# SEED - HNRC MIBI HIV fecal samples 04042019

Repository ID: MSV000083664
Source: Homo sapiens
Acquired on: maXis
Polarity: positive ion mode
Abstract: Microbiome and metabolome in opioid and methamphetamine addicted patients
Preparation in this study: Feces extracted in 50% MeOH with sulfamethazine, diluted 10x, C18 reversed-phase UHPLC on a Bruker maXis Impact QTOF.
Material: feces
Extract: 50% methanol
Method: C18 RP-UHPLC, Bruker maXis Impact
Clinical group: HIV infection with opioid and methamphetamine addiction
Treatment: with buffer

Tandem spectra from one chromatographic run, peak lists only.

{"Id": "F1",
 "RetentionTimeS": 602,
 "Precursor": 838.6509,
 "msms": [[165.092,5],[233.190,7],[277.218,8],[307.266,100],[308.269,19],[351.297,5],[838.649,30]]}

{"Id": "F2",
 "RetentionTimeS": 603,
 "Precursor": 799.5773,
 "msms": [[269.249,1],[307.267,1],[308.268,1],[799.579,100]]}

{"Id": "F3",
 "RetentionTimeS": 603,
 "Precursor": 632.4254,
 "msms": [[80.949,9],[309.281,6],[632.427,100]]}

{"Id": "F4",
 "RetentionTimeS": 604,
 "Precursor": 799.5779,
 "msms": [[269.251,1],[307.268,1],[308.268,1],[799.579,100]]}

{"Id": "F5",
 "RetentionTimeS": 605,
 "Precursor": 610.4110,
 "msms": [[216.924,5],[309.284,5],[355.071,7],[610.414,100]]}

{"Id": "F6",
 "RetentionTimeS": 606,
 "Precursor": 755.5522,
 "msms": [[269.252,1],[755.552,100]]}

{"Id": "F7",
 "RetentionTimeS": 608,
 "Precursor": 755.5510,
 "msms": [[254.828,1],[269.248,2],[755.551,100]]}

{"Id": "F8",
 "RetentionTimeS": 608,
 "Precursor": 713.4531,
 "msms": [[711.525,100],[713.452,24]]}

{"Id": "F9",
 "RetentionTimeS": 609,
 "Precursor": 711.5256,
 "msms": [[709.176,1],[711.525,100]]}

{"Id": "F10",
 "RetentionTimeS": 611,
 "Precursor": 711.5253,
 "msms": [[133.090,1],[206.894,1],[254.824,1],[269.252,1],[708.192,1],[709.167,1],[709.497,1],[711.525,100]]}

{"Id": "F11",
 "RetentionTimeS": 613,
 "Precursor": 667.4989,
 "msms": [[133.090,1],[165.094,1],[216.925,1],[233.195,1],[277.217,1],[555.364,1],[664.458,1],[667.497,100]]}

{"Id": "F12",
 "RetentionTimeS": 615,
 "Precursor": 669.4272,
 "msms": [[667.499,67],[669.427,100]]}

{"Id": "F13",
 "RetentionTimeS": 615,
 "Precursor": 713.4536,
 "msms": [[216.927,3],[254.829,2],[625.405,1],[710.496,1],[711.521,18],[713.453,100]]}

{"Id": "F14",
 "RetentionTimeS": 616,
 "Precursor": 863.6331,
 "msms": [[80.948,1],[283.267,3],[284.270,2],[695.573,1],[859.636,1],[860.641,3],[861.058,1],[861.679,1],[863.633,100]]}

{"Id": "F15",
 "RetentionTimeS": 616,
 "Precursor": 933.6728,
 "msms": [[309.285,3],[310.288,3],[361.235,1],[929.720,1],[930.723,1],[933.674,100]]}

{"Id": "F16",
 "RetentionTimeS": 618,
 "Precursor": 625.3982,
 "msms": [[477.996,4],[540.012,12],[558.023,4],[622.035,100],[623.039,25],[623.473,5],[625.399,47]]}

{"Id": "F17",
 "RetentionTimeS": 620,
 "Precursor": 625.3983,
 "msms": [[477.996,5],[540.011,11],[558.024,4],[622.036,100],[623.038,23],[625.400,49]]}

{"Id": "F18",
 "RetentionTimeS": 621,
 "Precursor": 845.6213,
 "msms": [[309.280,2],[310.286,1],[355.074,1],[845.621,100]]}

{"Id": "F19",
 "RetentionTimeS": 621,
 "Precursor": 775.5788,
 "msms": [[283.267,1],[284.272,1],[355.075,1],[772.552,3],[773.047,2],[773.541,1],[774.062,1],[775.579,100]]}

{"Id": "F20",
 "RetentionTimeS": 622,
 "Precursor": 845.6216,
 "msms": [[216.925,1],[309.284,2],[310.285,2],[841.673,1],[842.669,1],[845.621,100]]}

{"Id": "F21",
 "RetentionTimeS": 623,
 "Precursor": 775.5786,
 "msms": [[206.896,1],[216.924,1],[355.076,1],[371.104,1],[772.546,3],[773.044,3],[773.455,1],[773.547,2],[773.615,1],[775.578,100]]}

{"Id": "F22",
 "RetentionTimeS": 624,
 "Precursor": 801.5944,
 "msms": [[309.283,1],[310.283,1],[801.594,100]]}

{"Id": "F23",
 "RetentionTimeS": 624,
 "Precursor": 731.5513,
 "msms": [[216.924,1],[728.556,1],[729.422,1],[729.552,1],[731.551,100]]}

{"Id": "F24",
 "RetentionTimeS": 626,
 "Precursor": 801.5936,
 "msms": [[309.281,1],[310.285,1],[801.595,100]]}

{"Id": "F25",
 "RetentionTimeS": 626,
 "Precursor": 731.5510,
 "msms": [[158.971,1],[309.285,2],[669.433,1],[728.567,2],[729.423,3],[729.591,1],[731.551,100]]}

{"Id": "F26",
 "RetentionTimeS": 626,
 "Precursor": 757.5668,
 "msms": [[309.282,1],[310.287,1],[757.567,100]]}

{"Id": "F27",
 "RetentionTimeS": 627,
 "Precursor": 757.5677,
 "msms": [[310.284,1],[757.568,100]]}

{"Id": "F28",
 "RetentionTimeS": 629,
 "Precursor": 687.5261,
 "msms": [[216.921,1],[226.948,1],[499.384,1],[575.409,1],[625.398,2],[684.587,1],[685.441,5],[687.525,100]]}

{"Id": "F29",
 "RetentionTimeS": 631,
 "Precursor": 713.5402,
 "msms": [[216.921,1],[309.283,1],[713.541,100]]}

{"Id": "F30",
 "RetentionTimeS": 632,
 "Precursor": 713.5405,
 "msms": [[82.946,1],[216.926,1],[713.541,100]]}

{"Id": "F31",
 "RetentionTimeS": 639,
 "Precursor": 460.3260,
 "msms": [[90.980,8],[158.962,6],[184.894,4],[194.028,16],[195.033,8],[460.329,100]]}

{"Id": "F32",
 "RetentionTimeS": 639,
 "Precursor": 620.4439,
 "msms": [[331.957,16],[393.974,13],[413.982,14],[415.979,19],[455.992,14],[475.999,16],[477.995,32],[540.011,100],[541.018,16],[558.024,41]]}

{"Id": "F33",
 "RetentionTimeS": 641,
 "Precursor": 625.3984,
 "msms": [[477.992,5],[540.012,13],[558.020,5],[622.035,100],[623.039,27],[625.399,82]]}

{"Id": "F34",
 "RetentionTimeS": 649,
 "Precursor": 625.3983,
 "msms": [[477.993,5],[540.011,11],[622.035,99],[623.037,27],[625.399,100]]}

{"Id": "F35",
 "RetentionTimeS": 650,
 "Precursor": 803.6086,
 "msms": [[216.926,10],[226.949,5],[329.244,4],[801.507,79],[803.614,100]]}

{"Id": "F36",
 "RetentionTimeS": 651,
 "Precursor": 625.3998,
 "msms": [[540.013,13],[622.035,100],[623.039,23],[625.399,96]]}

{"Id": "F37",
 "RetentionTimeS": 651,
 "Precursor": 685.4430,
 "msms": [[685.293,1],[685.443,100]]}

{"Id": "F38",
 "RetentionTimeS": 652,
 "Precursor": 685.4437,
 "msms": [[685.443,100]]}

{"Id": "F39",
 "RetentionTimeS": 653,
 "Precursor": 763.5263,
 "msms": [[101.072,100],[102.076,5],[759.581,5],[760.588,25],[761.586,11]]}

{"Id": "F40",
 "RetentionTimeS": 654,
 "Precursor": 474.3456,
 "msms": [[80.949,2],[173.083,1],[208.045,15],[209.050,8],[210.048,1],[471.339,2],[472.330,2],[474.344,100]]}

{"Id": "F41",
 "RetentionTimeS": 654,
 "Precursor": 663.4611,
 "msms": [[226.950,8],[277.222,10],[439.206,52],[495.274,100],[496.273,44],[551.336,71],[552.337,42],[607.399,48],[608.405,23],[663.462,23]]}

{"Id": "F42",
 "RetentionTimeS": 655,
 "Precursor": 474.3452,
 "msms": [[208.044,13],[209.051,6],[210.050,1],[474.345,100]]}

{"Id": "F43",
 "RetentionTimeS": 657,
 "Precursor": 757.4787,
 "msms": [[101.072,3],[216.927,5],[218.915,3],[226.954,4],[757.481,100]]}

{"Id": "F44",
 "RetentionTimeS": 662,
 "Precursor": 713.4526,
 "msms": [[158.963,2],[216.927,2],[226.949,1],[713.452,100]]}

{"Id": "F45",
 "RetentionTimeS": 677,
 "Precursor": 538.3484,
 "msms": [[281.298,20],[282.282,100],[283.285,22],[299.308,22],[538.348,28]]}

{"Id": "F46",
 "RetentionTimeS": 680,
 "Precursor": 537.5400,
 "msms": [[281.298,19],[282.281,100],[283.285,20],[299.308,20],[300.311,5]]}

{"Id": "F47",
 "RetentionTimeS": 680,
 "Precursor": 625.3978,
 "msms": [[476.002,3],[477.996,4],[540.011,7],[622.034,69],[623.037,19],[625.397,100]]}

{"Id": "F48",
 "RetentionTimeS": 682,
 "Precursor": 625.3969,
 "msms": [[477.990,4],[540.011,9],[622.033,72],[623.038,16],[625.398,100]]}

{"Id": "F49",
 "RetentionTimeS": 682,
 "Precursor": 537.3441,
 "msms": [[281.297,10],[282.281,80],[283.284,15],[299.307,14],[537.345,100]]}

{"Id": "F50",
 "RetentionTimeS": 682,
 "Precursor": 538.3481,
 "msms": [[281.297,15],[282.282,100],[283.284,19],[299.308,18],[300.312,4],[538.348,43]]}

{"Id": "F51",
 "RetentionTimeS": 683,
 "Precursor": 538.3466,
 "msms": [[281.296,19],[282.281,100],[283.285,24],[299.307,23],[300.310,8],[538.347,55]]}

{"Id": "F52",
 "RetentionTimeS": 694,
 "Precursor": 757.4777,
 "msms": [[226.950,5],[757.476,100]]}

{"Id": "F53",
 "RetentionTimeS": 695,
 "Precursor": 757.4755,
 "msms": [[158.964,4],[226.954,7],[757.477,100]]}

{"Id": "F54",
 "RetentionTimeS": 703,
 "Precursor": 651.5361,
 "msms": [[226.953,4],[287.198,57],[288.201,13],[581.363,12],[582.373,4],[651.536,100]]}

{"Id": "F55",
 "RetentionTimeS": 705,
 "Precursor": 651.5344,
 "msms": [[158.963,4],[226.953,4],[287.197,89],[288.203,15],[409.309,10],[651.532,100]]}

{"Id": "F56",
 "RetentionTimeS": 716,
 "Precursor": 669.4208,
 "msms": [[158.964,2],[226.952,3],[669.420,100]]}

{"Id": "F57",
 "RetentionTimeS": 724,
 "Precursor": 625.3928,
 "msms": [[477.988,4],[540.006,12],[558.021,5],[622.030,100],[623.033,24],[625.394,74]]}

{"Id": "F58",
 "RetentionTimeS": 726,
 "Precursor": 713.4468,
 "msms": [[90.977,8],[158.964,6],[206.898,4],[216.924,13],[218.917,5],[226.951,12],[713.446,100]]}

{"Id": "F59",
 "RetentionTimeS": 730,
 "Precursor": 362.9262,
 "msms": [[90.976,46],[158.962,20],[159.968,6],[226.953,17],[361.233,100]]}
